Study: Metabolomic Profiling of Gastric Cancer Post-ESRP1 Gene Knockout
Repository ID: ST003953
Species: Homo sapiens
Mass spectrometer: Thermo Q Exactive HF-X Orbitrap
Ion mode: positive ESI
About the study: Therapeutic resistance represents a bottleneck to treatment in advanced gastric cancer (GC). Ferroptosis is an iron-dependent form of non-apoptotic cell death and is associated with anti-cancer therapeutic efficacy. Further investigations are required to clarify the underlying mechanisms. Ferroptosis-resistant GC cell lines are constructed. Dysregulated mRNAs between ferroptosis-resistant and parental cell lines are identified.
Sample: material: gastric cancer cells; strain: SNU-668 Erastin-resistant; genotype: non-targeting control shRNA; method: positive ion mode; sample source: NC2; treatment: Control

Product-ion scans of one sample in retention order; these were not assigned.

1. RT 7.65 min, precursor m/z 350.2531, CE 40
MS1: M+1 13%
350.2524, 999; 322.2575, 789; 340.2685, 353; 320.2421, 234; 323.2605, 189; 341.2697, 89; 284.9109, 85; 304.2462, 83; 321.2453, 79; 248.9340, 75; 318.2259, 72; 302.2310, 69; 190.9880, 59; 222.1339, 50; 300.2161, 39; 332.2477, 38; 266.9505, 37; 338.2514, 34; 249.9345, 32; 285.9143, 32; 172.9774, 32; 236.1486, 30; 302.9219, 29; 326.9524, 29; 208.1165, 27; 58.9981, 24; 208.9548, 23; 210.9518, 21; 230.9235, 21; 305.2532, 21; 220.9838, 21; 68.9821, 20; 316.2096, 19; 240.1436, 19; 267.9458, 19; 220.9380, 18

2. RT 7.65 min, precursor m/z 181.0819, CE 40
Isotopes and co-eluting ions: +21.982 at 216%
117.9904, 999; 117.0395, 615; 99.9800, 585; 136.0007, 287; 99.0292, 239; 58.9539, 218; 78.9615, 135; 141.0061, 126; 135.0504, 119; 134.9989, 111; 116.9880, 67; 159.0172, 65; 118.0409, 61; 82.0143, 44; 96.9721, 44; 157.0710, 43; 140.0553, 42; 100.0231, 38; 117.0084, 38; 157.0281, 30; 158.0128, 29; 60.9509, 28; 139.0191, 27; 98.9782, 25; 152.0866, 23; 116.9714, 23; 79.9622, 23; 98.9984, 21

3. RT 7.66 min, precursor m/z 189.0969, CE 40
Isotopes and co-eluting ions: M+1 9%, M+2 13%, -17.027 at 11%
86.9930, 999; 105.0033, 685; 68.9825, 538; 147.0502, 324; 87.9938, 113; 106.0042, 85; 69.9833, 63; 148.0511, 56; 129.0401, 47; 165.0608, 39; 123.0136, 34; 84.9599, 22

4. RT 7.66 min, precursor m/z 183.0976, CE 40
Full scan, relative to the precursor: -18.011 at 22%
100.0243, 999; 82.0141, 914; 117.0396, 806; 162.9933, 560; 116.9884, 495; 58.9983, 483; 134.9987, 459; 99.0293, 451; 119.9875, 420; 119.0549, 410; 144.9828, 378; 140.0553, 374; 98.9780, 351; 172.9777, 350; 101.9772, 242; 142.0711, 169; 118.0362, 167; 126.9726, 165; 117.9894, 162; 118.9909, 158; 101.0255, 139; 113.9638, 133; 163.9941, 128; 135.9996, 123; 99.9792, 111; 137.9980, 109; 135.0495, 107; 137.0659, 107; 157.0706, 107; 123.0403, 104; 173.9789, 94; 83.0151, 92; 60.9511, 89; 158.0659, 85; 100.9817, 80; 119.0366, 79

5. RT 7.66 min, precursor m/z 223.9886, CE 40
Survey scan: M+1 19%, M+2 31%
218.9831, 999; 200.9724, 457; 190.9883, 358; 219.9841, 245; 172.9778, 199; 116.9883, 152; 98.9779, 150; 162.9934, 142; 144.9829, 137; 201.9735, 111; 134.9987, 94; 191.9895, 85; 126.9725, 75; 154.9672, 58; 173.9788, 45; 182.9621, 31; 163.9946, 30; 117.9891, 30; 145.9840, 30; 99.9787, 30

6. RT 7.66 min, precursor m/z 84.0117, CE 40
72.0282, 999; 63.0230, 469; 84.0115, 152; 81.0336, 42; 56.9651, 31

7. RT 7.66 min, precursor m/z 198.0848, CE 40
115.0113, 999; 84.9600, 700; 73.9854, 469; 97.0010, 455; 134.0424, 298; 192.9862, 276; 117.0394, 229; 65.0114, 210; 132.9985, 192; 91.9957, 181; 157.0603, 137; 116.0131, 128; 152.0528, 127; 133.0222, 126; 68.9826, 122; 135.0029, 119; 138.0267, 107; 86.9932, 98; 164.9924, 97; 78.9613, 94; 134.9548, 89; 99.0290, 83; 174.9778, 80; 135.0474, 74; 152.9656, 60; 151.0097, 59; 128.0195, 56; 146.9818, 55; 188.9562, 55; 175.0306, 54; 157.0300, 50; 110.0083, 49; 74.9865, 47; 139.0206, 46; 193.9907, 45; 116.9903, 45

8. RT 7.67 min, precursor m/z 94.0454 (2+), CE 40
71.0295, 999; 62.0243, 682; 71.5302, 180; 82.0141, 147; 72.0282, 137; 62.5249, 116; 63.0229, 85; 100.0245, 74; 80.0347, 28; 82.5374, 28; 53.0191, 24; 83.0151, 20

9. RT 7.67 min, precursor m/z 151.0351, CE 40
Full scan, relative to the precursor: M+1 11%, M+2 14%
110.0087, 999; 128.0190, 988; 82.0141, 901; 68.9826, 803; 100.0245, 325; 86.9930, 295; 129.0202, 146; 111.0100, 135; 83.0150, 114; 69.9834, 94; 66.0193, 58; 105.0034, 48; 101.0254, 41; 87.9938, 32; 146.0296, 26

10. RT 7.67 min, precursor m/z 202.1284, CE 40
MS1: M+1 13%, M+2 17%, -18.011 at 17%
119.9875, 999; 117.0396, 757; 58.9983, 683; 101.9772, 590; 78.9615, 564; 119.0548, 554; 99.0292, 502; 192.9861, 453; 191.9895, 449; 157.0702, 415; 118.9906, 394; 100.0241, 369; 82.0142, 356; 140.0552, 290; 137.9974, 283; 60.9511, 281; 117.9897, 270; 156.0374, 268; 139.0188, 225; 100.9799, 221; 142.0715, 216; 136.9984, 213; 99.9793, 204; 173.9786, 204; 174.9754, 199; 164.9912, 192; 163.9943, 184; 157.0287, 181; 162.0347, 179; 77.9650, 177; 159.0880, 170; 135.9999, 164; 137.0661, 161; 119.0364, 145; 145.9837, 144; 146.9810, 132

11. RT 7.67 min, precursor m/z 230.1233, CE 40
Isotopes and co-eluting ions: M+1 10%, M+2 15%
86.9930, 999; 147.0500, 886; 105.0034, 562; 128.0191, 497; 68.9826, 490; 84.9600, 381; 110.0088, 232; 170.0660, 200; 165.0601, 155; 164.9919, 152; 224.9321, 144; 206.9218, 120; 148.0520, 104; 87.9939, 103; 129.0404, 99; 82.0141, 96; 207.0365, 71; 189.0972, 70; 129.0204, 60; 220.9399, 54; 146.9809, 52; 106.0046, 50; 69.9836, 47; 190.9889, 47; 100.0247, 42; 171.0668, 40; 202.9291, 35; 205.0220, 33; 183.9589, 32; 147.0075, 30; 184.9569, 29; 111.0104, 27; 181.0331, 26; 225.9342, 26; 123.0136, 25; 146.0302, 24

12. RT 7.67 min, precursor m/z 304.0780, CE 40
219.9843, 999; 220.9814, 734; 218.9833, 582; 201.9737, 445; 262.0316, 343; 202.9707, 341; 200.9726, 245; 263.0277, 236; 191.9894, 168; 173.9790, 150; 192.9859, 144; 261.0305, 124; 190.9883, 121; 174.9755, 114; 172.9779, 95; 244.0226, 69; 155.9686, 64; 156.9650, 57; 183.9635, 51; 245.0187, 49; 242.9506, 46; 154.9675, 46; 163.9942, 46; 184.9608, 45; 145.9841, 45; 99.9787, 41; 117.9890, 39; 118.9860, 39; 116.9883, 38; 162.9930, 36; 260.9626, 36; 98.9780, 35; 100.9757, 35; 164.9921, 35; 146.9803, 34; 182.9613, 33

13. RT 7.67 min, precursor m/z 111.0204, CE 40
88.0047, 999; 69.9834, 890; 70.9801, 870; 88.9906, 690; 87.9938, 674; 101.0256, 480; 84.0116, 448; 83.0151, 443; 102.0220, 439; 106.0043, 369; 107.0008, 358; 89.0024, 334; 78.9993, 207; 68.9826, 175; 86.9930, 136; 97.0097, 131; 100.0242, 83; 82.0142, 80; 79.9969, 79; 56.9653, 77; 105.0037, 72; 98.0078, 39; 98.9618, 28; 69.0706, 27; 57.9356, 22

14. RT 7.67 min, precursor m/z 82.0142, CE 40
71.0296, 999; 62.0243, 644; 82.0142, 227; 80.0347, 30; 53.0191, 23; 55.0547, 21

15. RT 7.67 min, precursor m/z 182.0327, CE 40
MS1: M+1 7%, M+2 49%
117.9905, 999; 99.9801, 590; 100.0244, 553; 82.0141, 536; 117.0397, 429; 162.9934, 290; 58.9983, 273; 136.0008, 254; 134.9987, 241; 58.9539, 239; 116.9884, 235; 119.0552, 226; 99.0293, 219; 140.0553, 217; 172.9778, 185; 144.9830, 183; 98.9781, 168; 118.9916, 138; 113.9638, 137; 141.0061, 132; 142.0712, 103; 118.0349, 95; 100.9811, 82; 126.9724, 78; 137.0661, 72; 135.0496, 66; 159.0170, 50; 158.0655, 49; 123.0402, 49; 77.0088, 46; 68.9827, 45; 141.9586, 42; 137.0010, 41; 105.0339, 40; 97.9692, 35; 119.0370, 32

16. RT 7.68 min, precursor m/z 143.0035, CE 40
119.9876, 999; 60.9510, 604; 101.9772, 473; 137.9980, 334; 60.9958, 230; 59.9991, 206; 101.0258, 198; 119.0369, 173; 102.0216, 156; 118.0411, 142; 84.0117, 122; 83.0150, 120; 120.9885, 117; 58.9983, 98; 102.9788, 56; 61.9516, 55; 79.0064, 55; 118.9676, 51; 78.0096, 50; 117.0396, 43; 100.0261, 39; 120.0566, 39; 84.9598, 39; 82.0140, 35; 116.9713, 35; 120.9651, 35; 121.0529, 34; 138.9987, 31; 136.0511, 30; 58.0655, 29; 137.0472, 24; 120.0303, 24; 78.9618, 21

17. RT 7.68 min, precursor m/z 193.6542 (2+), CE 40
170.6381, 999; 210.9518, 587; 179.6431, 370; 130.0168, 361; 171.1392, 320; 129.0204, 310; 182.9574, 224; 211.9529, 210; 161.6325, 180; 112.0064, 157; 170.0655, 156; 68.9827, 149; 55.0548, 147; 171.6381, 143; 111.0099, 139; 180.1440, 110; 128.0186, 102; 147.0507, 102; 69.0706, 99; 121.5839, 96; 212.9504, 94; 114.5760, 91; 86.9934, 90; 70.9802, 84; 84.0112, 79; 180.6416, 75; 161.1265, 71; 83.0151, 69; 133.9303, 68; 69.9833, 63; 88.9903, 61; 164.9456, 61; 152.6297, 58; 135.0441, 58; 107.9604, 54; 183.9583, 50

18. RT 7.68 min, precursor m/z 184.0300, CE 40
119.9876, 999; 101.9772, 625; 117.0397, 623; 99.0294, 310; 101.0262, 309; 116.9721, 274; 137.9979, 261; 114.9560, 259; 60.9510, 243; 117.9808, 220; 118.0408, 210; 157.0707, 198; 102.0218, 195; 83.0151, 194; 164.9911, 190; 163.9945, 178; 84.0116, 164; 119.0375, 162; 119.0191, 158; 135.9997, 155; 136.9965, 148; 143.0033, 148; 82.0142, 135; 118.9865, 132; 101.0089, 131; 115.9640, 123; 100.0240, 114; 145.0340, 105; 59.9991, 104; 98.9614, 103; 60.9958, 101; 120.9884, 101; 100.9757, 99; 145.9840, 98; 173.9790, 97; 146.9811, 97

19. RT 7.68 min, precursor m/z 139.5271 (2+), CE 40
117.0396, 999; 116.9718, 468; 99.0293, 321; 117.9906, 231; 135.0500, 202; 99.9802, 105; 57.9353, 100; 58.9539, 97; 98.9617, 90; 100.0242, 82; 82.0142, 69; 136.0007, 68; 56.9654, 61; 117.0093, 56; 128.0196, 46; 116.0130, 37; 110.0084, 23

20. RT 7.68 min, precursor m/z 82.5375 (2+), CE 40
71.0295, 999; 62.0243, 463; 71.5302, 178; 72.0282, 122; 100.0245, 103; 62.5251, 76; 63.0231, 56; 80.0346, 41; 55.0547, 31

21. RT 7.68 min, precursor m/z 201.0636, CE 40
117.9903, 999; 99.9799, 621; 76.9643, 559; 190.9883, 467; 58.9539, 278; 136.0007, 274; 172.9777, 209; 137.0217, 202; 117.0396, 196; 162.9936, 196; 116.9883, 193; 144.9830, 169; 98.9779, 166; 155.0307, 160; 58.9983, 153; 160.0374, 151; 134.9986, 139; 119.0554, 138; 99.0292, 123; 118.9918, 121; 191.9895, 109; 157.0705, 103; 141.0059, 94; 178.0477, 92; 82.0141, 90; 156.0371, 90; 126.9726, 89; 94.9748, 87; 100.0236, 84; 140.0549, 75; 77.9650, 65; 100.9812, 65; 142.0714, 59; 173.9789, 47; 163.9948, 47; 154.9671, 45

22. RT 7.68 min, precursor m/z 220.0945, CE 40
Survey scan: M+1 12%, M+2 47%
76.9643, 999; 117.9903, 594; 137.0211, 498; 155.0319, 405; 99.9799, 325; 202.9707, 248; 201.9734, 246; 58.9538, 234; 160.0371, 227; 136.0007, 206; 178.0478, 173; 94.9748, 154; 191.9897, 133; 192.9859, 119; 77.9652, 105; 118.9893, 104; 197.0798, 91; 173.9785, 90; 174.9749, 78; 138.0222, 71; 117.0396, 70; 179.0666, 70; 136.9992, 70; 84.9602, 67; 119.0551, 57; 58.9983, 54; 100.9761, 52; 157.0704, 51; 163.9938, 49; 164.9910, 48; 156.0330, 47; 145.9835, 44; 99.0294, 43; 146.9808, 43; 155.9676, 40; 161.0392, 39

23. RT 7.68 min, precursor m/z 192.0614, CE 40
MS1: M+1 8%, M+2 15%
128.0191, 999; 110.0087, 463; 68.9826, 332; 82.0141, 263; 86.9930, 163; 100.0245, 143; 129.0207, 140; 182.9571, 140; 146.0293, 74; 170.0654, 69; 181.9608, 60; 70.9802, 52; 111.0102, 51; 88.9902, 51; 69.9832, 49; 151.0364, 45; 107.0006, 45; 147.0503, 41; 105.0028, 38; 83.0150, 32; 87.9942, 28; 164.9475, 27; 136.9517, 27; 161.1264, 25; 55.0546, 24; 107.9600, 23

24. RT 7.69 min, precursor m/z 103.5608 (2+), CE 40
71.0296, 999; 62.0243, 520; 82.0142, 415; 100.0246, 384; 71.5302, 214; 72.0283, 126; 62.5250, 87; 63.0230, 66; 80.0353, 65; 101.0259, 64; 82.5375, 61; 83.0150, 60; 84.0116, 53; 102.0218, 47; 118.0346, 39; 80.5356, 38; 73.5321, 29

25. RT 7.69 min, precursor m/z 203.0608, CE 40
119.9876, 999; 78.9615, 558; 101.9773, 533; 137.9980, 288; 192.9863, 283; 60.9511, 272; 139.0190, 198; 117.0397, 162; 157.0283, 154; 162.0347, 130; 164.9910, 123; 58.9985, 119; 174.9758, 110; 180.0449, 106; 118.9863, 105; 99.0294, 96; 146.9807, 91; 96.9720, 91; 119.0555, 86; 120.9890, 86; 143.0029, 85; 100.9754, 81; 136.9973, 76; 118.0405, 73; 157.0708, 69; 180.9596, 67; 101.0263, 65; 82.0143, 62; 119.0371, 62; 100.0236, 60; 59.9992, 59; 120.0559, 48; 128.9703, 45; 102.9791, 44; 158.0716, 44; 60.9958, 40

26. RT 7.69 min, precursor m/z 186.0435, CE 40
84.9600, 999; 121.9944, 238; 145.0351, 237; 145.0098, 179; 103.9841, 135; 117.0397, 96; 162.9940, 60; 119.0371, 59; 85.9730, 57; 163.0461, 57; 68.9826, 55; 102.9702, 55; 118.9672, 51; 119.9737, 49; 125.9857, 48; 116.9518, 48; 99.0294, 45; 140.0021, 44; 86.9931, 43; 127.0241, 39; 163.0209, 39; 146.0357, 37; 164.0417, 33; 101.0265, 32; 180.9585, 29; 118.0410, 28; 102.0209, 25; 117.9601, 23; 126.9990, 23; 105.0037, 23; 100.9571, 21; 84.0116, 21

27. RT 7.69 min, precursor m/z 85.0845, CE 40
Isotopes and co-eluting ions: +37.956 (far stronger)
56.9654, 999; 71.9523, 476; 69.0708, 131; 69.0337, 95; 58.0659, 71

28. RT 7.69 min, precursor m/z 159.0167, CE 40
117.9904, 999; 76.9643, 863; 117.0396, 588; 99.9801, 569; 58.9539, 501; 136.0008, 294; 99.0293, 246; 58.9983, 171; 94.9747, 169; 100.0238, 129; 82.0142, 120; 135.0501, 97; 118.0411, 88; 119.0555, 87; 137.0215, 77; 84.9600, 63; 118.9922, 62; 155.0330, 55; 140.0556, 46; 119.0371, 41; 157.0702, 34; 77.0089, 34; 137.0011, 33; 100.9811, 32; 141.0058, 30; 75.9828, 29; 128.0186, 28; 137.0666, 25; 117.9592, 25; 117.0090, 22; 154.0119, 21

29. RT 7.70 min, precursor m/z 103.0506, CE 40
71.0295, 999; 62.0243, 486; 82.0141, 425; 100.0245, 414; 80.0349, 68; 101.0257, 52; 83.0149, 52; 61.0845, 22

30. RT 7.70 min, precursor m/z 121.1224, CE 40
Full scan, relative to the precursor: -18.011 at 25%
93.0705, 999; 65.0395, 534; 107.0727, 445; 117.0403, 437; 61.9520, 412; 91.0546, 364; 98.0339, 327

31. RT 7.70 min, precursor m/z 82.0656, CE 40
71.0295, 999; 62.0243, 671; 55.0548, 30; 80.0348, 29; 53.0192, 24

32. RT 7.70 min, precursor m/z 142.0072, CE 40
58.9983, 999; 119.9876, 964; 100.0244, 680; 117.0397, 612; 82.0142, 542; 60.9511, 524; 101.9772, 476; 137.9980, 289; 118.9912, 270; 99.0293, 241; 77.0088, 220; 118.9670, 168; 119.0368, 153; 101.0260, 151; 59.9547, 138; 100.9810, 138; 119.0553, 136; 59.9991, 134; 118.0383, 130; 135.0499, 128; 83.0150, 98; 58.0657, 92; 137.0018, 80; 113.9640, 55; 58.9539, 55; 140.0550, 54; 59.9307, 53; 137.0679, 51; 117.9908, 46; 100.9569, 38; 100.0756, 35; 56.9425, 33; 78.0095, 32; 136.0499, 29; 137.0464, 27; 83.0854, 26

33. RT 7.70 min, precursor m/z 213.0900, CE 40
208.9544, 999; 190.9894, 298; 180.9596, 252; 130.0168, 176; 68.9827, 175; 88.9905, 128; 190.9456, 121; 70.9802, 104; 162.9496, 98; 86.9929, 96; 149.0477, 94; 172.9783, 82; 112.0061, 79; 107.0008, 74; 55.0549, 73; 182.1468, 67; 173.1402, 54; 134.9544, 50; 162.9942, 44; 84.0114, 44; 69.0706, 37; 144.9840, 35; 102.0227, 33; 144.9395, 31; 105.0036, 28; 152.9656, 28; 131.9300, 25; 161.1273, 24; 57.0704, 22; 148.0507, 22; 126.9731, 21; 191.1520, 21

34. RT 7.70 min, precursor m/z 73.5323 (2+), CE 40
71.0295, 999; 62.0243, 416; 100.0245, 195; 82.0142, 180; 71.5302, 175; 72.0282, 116; 62.5251, 67; 63.0230, 54; 80.0349, 42; 83.0153, 25; 101.0258, 25; 118.0347, 21; 84.0119, 21

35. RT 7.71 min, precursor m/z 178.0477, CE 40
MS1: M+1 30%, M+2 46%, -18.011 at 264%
76.9643, 999; 117.9905, 529; 99.9801, 277; 58.9539, 261; 115.0113, 245; 137.0219, 224; 155.0338, 213; 94.9747, 199; 136.0009, 180; 97.0012, 114; 118.9920, 88; 77.9653, 75; 137.0016, 70; 137.9227, 63; 65.0114, 55; 119.0557, 52; 58.9985, 50; 117.0397, 41; 155.9326, 38; 138.0236, 36; 84.9605, 35; 178.0486, 35; 160.0377, 33; 155.9745, 31; 133.0220, 30; 100.9814, 29; 157.0707, 28; 96.8965, 26; 76.9282, 22; 156.0361, 21; 112.9852, 20

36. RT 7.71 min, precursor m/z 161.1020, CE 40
119.9876, 999; 78.9615, 786; 101.9772, 495; 60.9511, 465; 58.9983, 461; 117.0396, 328; 137.9984, 299; 128.0191, 295; 77.9651, 238; 118.9916, 193; 96.9719, 164; 119.0370, 157; 99.0292, 153; 110.0087, 153; 119.0556, 144; 76.9645, 113; 59.9547, 111; 100.9812, 110; 157.0704, 103; 101.0262, 96; 118.0408, 87; 77.0087, 86; 59.9992, 85; 82.0140, 83; 68.9826, 81; 100.0254, 67; 139.0190, 67; 157.0291, 61; 137.0016, 60; 133.0652, 58; 86.9931, 54; 135.0501, 53; 58.9539, 52; 95.9757, 47; 117.9912, 46; 83.0154, 46

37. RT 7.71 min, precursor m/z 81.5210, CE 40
71.0295, 999; 62.0243, 675; 79.0545, 27; 53.0191, 25; 56.9652, 22

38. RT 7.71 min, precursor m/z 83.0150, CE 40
71.0295, 999; 62.0243, 666; 72.0282, 171; 63.0229, 103; 55.0548, 42; 80.0346, 29; 83.0150, 28; 53.0191, 23

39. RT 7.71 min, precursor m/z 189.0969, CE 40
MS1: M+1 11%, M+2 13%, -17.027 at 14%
86.9930, 999; 105.0034, 724; 68.9826, 530; 147.0502, 358; 87.9939, 125; 106.0043, 84; 69.9834, 67; 148.0514, 60; 129.0397, 51; 165.0609, 51; 123.0138, 42; 84.9602, 28

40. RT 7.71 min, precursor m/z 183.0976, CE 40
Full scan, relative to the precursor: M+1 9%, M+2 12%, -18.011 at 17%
100.0244, 999; 82.0142, 889; 119.9877, 796; 117.0397, 773; 58.9983, 518; 101.9772, 453; 99.0294, 420; 119.0552, 408; 113.9638, 402; 140.0553, 329; 162.9935, 300; 118.9919, 281; 134.9987, 251; 105.0336, 237; 116.9885, 225; 137.9981, 200; 118.0358, 173; 60.9511, 166; 98.9782, 163; 172.9779, 161; 144.9829, 157; 100.9815, 156; 101.0262, 155; 142.0714, 140; 117.9904, 137; 141.9583, 119; 135.0498, 114; 97.9690, 106; 137.0658, 106; 83.0151, 96; 143.0031, 94; 157.0706, 89; 56.9427, 88; 77.0089, 83; 101.9515, 82; 158.0668, 79
